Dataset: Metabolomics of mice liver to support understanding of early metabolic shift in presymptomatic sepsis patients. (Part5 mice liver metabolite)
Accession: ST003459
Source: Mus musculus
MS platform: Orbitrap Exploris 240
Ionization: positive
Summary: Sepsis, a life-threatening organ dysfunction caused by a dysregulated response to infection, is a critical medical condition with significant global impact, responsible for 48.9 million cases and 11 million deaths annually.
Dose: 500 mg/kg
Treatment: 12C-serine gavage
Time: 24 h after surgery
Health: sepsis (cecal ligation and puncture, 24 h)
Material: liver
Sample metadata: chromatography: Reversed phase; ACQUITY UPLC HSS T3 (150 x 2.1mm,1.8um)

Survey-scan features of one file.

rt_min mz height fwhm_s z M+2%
10.49 294.920 1.1e6 3 - -
10.56 73.065 6.3e6 5 - -
10.58 101.096 5.2e6 25 - -
10.64 325.235 2.4e6 5 1 -
10.64 303.253 1.1e6 4 1 -
10.68 87.080 2.8e7 20 - -
10.69 485.811 9.5e6 3 - -
10.69 503.822 3.9e6 3 - -
10.69 163.977 2.5e6 3 - -
10.69 294.920 1.5e6 3 - -
10.83 73.065 6.5e6 18 - -
10.94 87.080 2.6e7 3 - -
10.94 485.811 5.0e6 3 - -
10.94 503.822 2.1e6 3 - -
10.94 163.977 1.5e6 3 - -
11.07 522.355 1.3e6 5 1 -
11.09 101.096 5.3e6 166 - -
11.09 391.284 2.9e6 12 1 4
11.11 413.266 1.0e6 11 1 -
11.11 556.442 1.0e6 5 1 -
11.14 512.416 1.2e6 5 1 -
11.17 468.389 1.2e6 5 1 -
11.18 275.258 2.1e6 5 1 -
11.19 73.065 6.6e6 16 - -
11.19 654.332 1.7e6 6 1 8
11.19 424.363 1.4e6 5 1 6
11.34 73.065 6.2e6 4 - -
11.37 677.335 1.5e6 116 - -
11.40 87.080 2.6e7 3 - -
11.43 682.290 2.0e6 118 - -
11.46 87.080 2.7e7 3 - -
11.48 73.065 6.5e6 7 - -
11.49 485.811 3.6e6 3 - -
11.49 503.822 1.6e6 3 - -
11.56 87.080 2.7e7 5 - -
11.57 485.811 3.1e6 5 - -
11.57 503.822 1.7e6 5 - -
11.68 73.065 6.8e6 4 - -
11.69 87.080 2.8e7 11 - -
11.73 371.316 1.2e6 12 1 -
